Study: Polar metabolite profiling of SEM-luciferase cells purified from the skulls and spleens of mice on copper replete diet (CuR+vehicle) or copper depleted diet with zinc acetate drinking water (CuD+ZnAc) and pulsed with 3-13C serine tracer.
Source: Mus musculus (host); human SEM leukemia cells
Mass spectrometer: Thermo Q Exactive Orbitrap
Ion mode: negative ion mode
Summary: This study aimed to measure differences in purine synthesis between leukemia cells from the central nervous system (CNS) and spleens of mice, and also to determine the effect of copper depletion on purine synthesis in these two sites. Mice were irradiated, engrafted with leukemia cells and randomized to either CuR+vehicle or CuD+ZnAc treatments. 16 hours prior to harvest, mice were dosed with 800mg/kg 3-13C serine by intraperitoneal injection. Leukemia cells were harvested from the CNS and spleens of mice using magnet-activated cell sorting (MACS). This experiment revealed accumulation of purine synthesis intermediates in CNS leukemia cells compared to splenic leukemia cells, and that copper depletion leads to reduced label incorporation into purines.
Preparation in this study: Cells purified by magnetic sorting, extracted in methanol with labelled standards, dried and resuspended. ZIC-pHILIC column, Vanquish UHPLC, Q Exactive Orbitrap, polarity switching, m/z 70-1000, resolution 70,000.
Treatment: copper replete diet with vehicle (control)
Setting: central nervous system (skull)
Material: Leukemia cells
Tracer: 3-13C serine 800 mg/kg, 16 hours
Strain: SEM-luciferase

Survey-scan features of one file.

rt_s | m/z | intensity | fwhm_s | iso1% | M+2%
601 | 304.038 | 4.3e5 | 16 | - | -
601 | 494.939 | 4.3e5 | 15 | - | -
601 | 359.121 | 2.7e5 | 6 | - | -
602 | 222.063 | 1.6e6 | 16 | - | -
602 | 252.974 | 1.4e6 | 10 | - | -
602 | 299.016 | 1.0e6 | 15 | - | -
602 | 230.992 | 9.6e5 | 13 | - | -
602 | 217.031 | 4.8e5 | 17 | - | -
602 | 136.963 | 3.4e5 | 29 | - | -
602 | 362.081 | 2.8e5 | 10 | - | -
602 | 130.040 | 2.7e5 | 78 | - | -
603 | 71.014 | 2.5e6 | 8 | - | -
603 | 334.032 | 1.3e6 | 15 | - | -
603 | 225.062 | 8.2e5 | 16 | - | -
603 | 179.048 | 6.9e5 | 15 | - | -
603 | 314.021 | 4.7e5 | 13 | - | -
603 | 336.063 | 4.0e5 | 14 | - | -
603 | 135.971 | 3.1e5 | 28 | - | -
603 | 269.213 | 2.8e5 | 24 | - | -
603 | 171.997 | 2.2e5 | 8 | - | -
603 | 235.046 | 2.1e5 | 17 | - | -
604 | 181.061 | 1.4e6 | 16 | - | -
604 | 125.025 | 1.1e6 | 20 | - | -
604 | 350.043 | 1.0e6 | 16 | - | -
604 | 309.047 | 9.5e5 | 21 | - | -
604 | 141.020 | 7.5e5 | 36 | - | -
604 | 201.039 | 6.2e5 | 17 | - | -
604 | 259.047 | 5.5e5 | 40 | - | -
604 | 321.065 | 5.3e5 | 13 | - | -
604 | 172.002 | 4.4e5 | 20 | - | -
604 | 281.249 | 3.6e5 | 20 | - | -
604 | 227.202 | 3.2e5 | 30 | - | -
604 | 240.052 | 2.9e5 | 21 | - | -
604 | 119.017 | 2.6e5 | 9 | - | -
604 | 407.065 | 2.6e5 | 7 | - | -
604 | 229.036 | 2.3e5 | 14 | - | -
606 | 303.037 | 2.1e6 | 17 | - | -
606 | 866.129 | 4.1e5 | 14 | - | -
606 | 84.009 | 3.9e5 | 46 | - | -
606 | 465.071 | 3.9e5 | 16 | - | -
606 | 199.171 | 3.7e5 | 41 | - | -
606 | 521.060 | 3.6e5 | 16 | - | -
606 | 187.025 | 3.2e5 | 32 | - | -
606 | 441.071 | 3.2e5 | 15 | - | -
606 | 131.083 | 2.8e5 | 21 | - | -
606 | 190.012 | 2.7e5 | 12 | - | -
606 | 166.051 | 2.7e5 | 20 | - | -
606 | 462.062 | 2.2e5 | 8 | - | -
607 | 170.994 | 2.7e6 | 13 | - | -
607 | 307.032 | 1.4e6 | 17 | - | -
607 | 305.033 | 1.2e6 | 22 | - | -
607 | 118.952 | 8.0e5 | 37 | - | -
607 | 641.011 | 6.1e5 | 13 | - | -
607 | 250.973 | 5.8e5 | 15 | - | -
607 | 159.011 | 5.1e5 | 15 | - | -
607 | 301.021 | 4.2e5 | 16 | - | -
607 | 135.021 | 3.9e5 | 32 | - | -
607 | 738.988 | 3.6e5 | 13 | - | -
607 | 116.983 | 3.4e5 | 28 | - | -
607 | 379.070 | 3.0e5 | 14 | - | -
607 | 149.046 | 2.9e5 | 48 | - | -
607 | 100.012 | 2.6e5 | 10 | - | -
607 | 226.040 | 2.6e5 | 8 | - | -
608 | 323.063 | 3.0e6 | 35 | 13 | -
608 | 315.018 | 2.3e6 | 9 | - | -
608 | 543.032 | 1.6e6 | 13 | - | -
608 | 316.037 | 1.5e6 | 12 | - | -
608 | 308.993 | 7.4e5 | 13 | - | -
608 | 684.054 | 6.5e5 | 9 | - | -
608 | 126.020 | 5.1e5 | 88 | - | -
608 | 345.024 | 4.2e5 | 9 | - | -
608 | 152.996 | 3.8e5 | 30 | - | -
608 | 662.991 | 3.8e5 | 13 | - | -
608 | 782.031 | 3.7e5 | 12 | - | -
608 | 150.981 | 3.3e5 | 16 | - | -
608 | 194.047 | 2.8e5 | 10 | - | -
609 | 365.038 | 1.9e6 | 25 | 20 | -
609 | 401.017 | 1.6e6 | 16 | - | -
609 | 445.086 | 6.4e5 | 13 | - | -
609 | 461.059 | 6.1e5 | 13 | - | -
609 | 115.040 | 3.6e5 | 20 | - | -
609 | 125.036 | 3.2e5 | 66 | - | -
609 | 104.036 | 2.1e5 | 7 | - | -
609 | 377.074 | 2.1e5 | 10 | - | -
610 | 565.015 | 7.1e5 | 14 | - | -
610 | 257.031 | 5.8e5 | 12 | - | -
610 | 432.560 | 5.4e5 | 12 | 53 | -
610 | 236.998 | 4.3e5 | 88 | - | -
610 | 502.952 | 4.1e5 | 13 | - | -
610 | 164.072 | 3.2e5 | 30 | - | -
610 | 91.040 | 3.1e5 | 10 | - | -
610 | 608.056 | 2.9e5 | 7 | - | -
610 | 140.018 | 2.5e5 | 12 | - | -
611 | 564.966 | 9.4e5 | 12 | 21 | -
611 | 361.019 | 7.8e5 | 14 | - | -
611 | 629.138 | 6.2e5 | 16 | - | -
611 | 343.008 | 6.1e5 | 12 | - | -
611 | 154.004 | 5.4e5 | 15 | - | -
611 | 891.119 | 4.7e5 | 9 | - | -
611 | 222.023 | 4.4e5 | 16 | - | -
611 | 184.062 | 4.3e5 | 68 | - | -
611 | 213.041 | 3.0e5 | 21 | - | -
611 | 236.989 | 2.9e5 | 6 | - | -
611 | 373.023 | 2.8e5 | 17 | - | -
611 | 298.025 | 2.7e5 | 10 | - | -
611 | 391.090 | 2.5e5 | 12 | - | -
612 | 467.037 | 1.2e6 | 13 | - | -
612 | 380.066 | 8.3e5 | 10 | - | -
612 | 380.052 | 3.7e5 | 12 | - | -
612 | 163.062 | 3.1e5 | 21 | - | -
612 | 224.057 | 2.5e5 | 23 | - | -
612 | 219.969 | 2.4e5 | 9 | - | -
612 | 189.041 | 2.3e5 | 23 | - | -
612 | 246.043 | 1.8e5 | 15 | - | -
614 | 382.552 | 1.1e6 | 16 | - | -
614 | 477.071 | 7.6e5 | 23 | - | -
614 | 96.978 | 5.0e5 | 69 | - | -
614 | 277.039 | 4.6e5 | 9 | - | -
614 | 195.030 | 3.1e5 | 35 | - | -
614 | 568.984 | 2.9e5 | 20 | - | -
614 | 171.030 | 2.8e5 | 75 | - | -
614 | 493.067 | 2.7e5 | 16 | - | -
614 | 335.018 | 2.7e5 | 21 | - | -
614 | 182.014 | 2.6e5 | 15 | - | -
614 | 226.182 | 2.5e5 | 20 | - | -
614 | 365.976 | 2.1e5 | 10 | - | -
615 | 386.018 | 9.5e5 | 12 | - | -
615 | 389.018 | 6.5e5 | 10 | - | -
615 | 249.062 | 4.3e5 | 15 | - | -
615 | 426.044 | 4.0e5 | 10 | - | -
615 | 409.033 | 2.5e5 | 14 | - | -
615 | 260.126 | 2.1e5 | 15 | - | -
615 | 476.075 | 2.0e5 | 8 | - | -
615 | 175.062 | 1.9e5 | 12 | - | -
616 | 153.991 | 5.8e5 | 46 | - | -
616 | 321.002 | 4.2e5 | 18 | - | -
616 | 392.017 | 3.3e5 | 12 | - | -
617 | 377.014 | 2.1e6 | 15 | - | -
617 | 653.079 | 7.3e5 | 9 | - | -
617 | 203.068 | 6.4e5 | 15 | - | -
617 | 365.085 | 5.7e5 | 16 | - | -
617 | 379.090 | 5.4e5 | 18 | - | -
617 | 247.047 | 4.8e5 | 10 | - | -
617 | 80.012 | 2.2e5 | 15 | - | -
617 | 172.026 | 2.0e5 | 17 | - | -
617 | 337.332 | 2.0e5 | 6 | - | -
617 | 366.070 | 1.7e5 | 12 | - | -
618 | 289.034 | 2.3e6 | 13 | - | -
618 | 326.975 | 1.1e6 | 8 | - | -
618 | 237.125 | 2.6e5 | 16 | - | -
618 | 383.027 | 2.3e5 | 14 | - | -
618 | 243.045 | 2.2e5 | 22 | - | -
618 | 387.011 | 1.8e5 | 7 | - | -
618 | 215.068 | 1.5e5 | 9 | - | -
619 | 88.988 | 2.0e6 | 14 | - | -
619 | 135.024 | 1.4e6 | 10 | - | -
619 | 103.004 | 1.0e6 | 52 | - | -
619 | 197.999 | 4.9e5 | 10 | - | -
619 | 304.992 | 3.5e5 | 12 | - | -
619 | 273.026 | 1.8e5 | 7 | - | -
621 | 193.036 | 4.1e5 | 29 | - | -
621 | 198.005 | 3.8e5 | 10 | - | -
621 | 134.988 | 3.8e5 | 9 | - | -
621 | 267.016 | 3.7e5 | 9 | - | -
621 | 497.057 | 3.0e5 | 8 | - | -
621 | 198.061 | 2.7e5 | 20 | - | -
621 | 123.996 | 2.0e5 | 7 | - | -
622 | 228.997 | 1.9e6 | 14 | - | -
622 | 535.039 | 1.3e6 | 14 | - | -
622 | 217.036 | 1.3e6 | 23 | - | -
622 | 307.049 | 1.2e6 | 14 | - | -
622 | 72.993 | 1.2e6 | 22 | - | -
622 | 423.054 | 7.7e5 | 16 | - | -
622 | 279.054 | 7.1e5 | 20 | - | -
622 | 135.037 | 6.4e5 | 8 | - | -
622 | 135.072 | 5.2e5 | 10 | - | -
622 | 119.035 | 4.0e5 | 32 | - | -
622 | 370.017 | 2.7e5 | 7 | - | -
622 | 82.030 | 2.7e5 | 8 | - | -
622 | 115.040 | 2.7e5 | 54 | - | -
622 | 111.995 | 2.1e5 | 21 | - | -
622 | 127.052 | 1.5e5 | 8 | - | -
623 | 88.988 | 2.0e6 | 5 | - | -
623 | 415.038 | 1.8e6 | 17 | 19 | -
623 | 437.020 | 1.2e6 | 9 | - | -
623 | 319.045 | 9.4e5 | 14 | - | -
623 | 154.063 | 4.0e5 | 45 | - | -
623 | 89.006 | 3.8e5 | 14 | - | -
623 | 233.031 | 2.3e5 | 8 | - | -
623 | 125.901 | 2.1e5 | 8 | - | -
623 | 294.084 | 2.0e5 | 8 | - | -
624 | 285.050 | 2.2e6 | 15 | - | -
624 | 157.012 | 1.3e6 | 12 | - | -
624 | 226.997 | 5.6e5 | 16 | - | -
624 | 483.045 | 5.6e5 | 15 | - | -
624 | 417.009 | 4.0e5 | 10 | - | -
624 | 197.913 | 3.5e5 | 70 | - | -
624 | 105.758 | 2.6e5 | 10 | - | -
624 | 261.026 | 2.2e5 | 13 | - | -
624 | 81.046 | 1.8e5 | 8 | - | -
